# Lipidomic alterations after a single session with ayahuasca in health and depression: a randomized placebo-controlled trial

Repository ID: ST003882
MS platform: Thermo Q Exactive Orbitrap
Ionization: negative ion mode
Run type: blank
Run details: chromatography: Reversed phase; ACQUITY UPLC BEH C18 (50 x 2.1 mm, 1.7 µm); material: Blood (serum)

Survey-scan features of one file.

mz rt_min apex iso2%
197.0202 13.70 1.5e5 -
147.9465 13.70 1.2e5 -
213.0156 13.70 1.1e5 -
171.0274 13.71 2.0e5 -
682.9714 13.71 1.6e5 -
103.0401 13.71 1.0e5 -
231.0356 13.73 1.6e5 -
111.0199 13.73 1.1e5 -
174.0018 13.74 3.7e5 -
247.0135 13.74 2.4e5 -
217.0218 13.74 1.6e5 -
188.0102 13.74 1.2e5 -
197.0819 13.74 1.0e5 -
128.0045 13.74 8.5e4 -
434.9196 13.75 2.9e5 -
440.9368 13.75 1.8e5 -
230.0279 13.75 1.0e5 -
214.9875 13.75 8.7e4 -
352.9171 13.76 3.9e5 -
125.9002 13.76 2.7e5 -
282.9480 13.76 2.1e5 -
516.9226 13.76 1.6e5 -
178.9505 13.76 1.5e5 -
117.0193 13.77 3.9e5 -
358.9343 13.77 3.4e5 -
178.0145 13.77 1.2e5 -
216.9092 13.77 1.1e5 -
101.0244 13.77 1.0e5 -
175.0975 13.77 1.0e5 -
374.9084 13.77 9.3e4 -
256.9456 13.77 8.4e4 -
122.0248 13.77 7.0e4 -
178.9631 13.79 3.7e5 -
201.9970 13.79 8.1e4 -
229.0713 13.79 8.0e4 -
117.9190 13.79 7.8e4 -
449.0979 13.79 7.3e4 -
403.2334 13.79 7.0e4 -
147.9629 13.80 2.3e5 -
223.7982 13.80 1.1e5 -
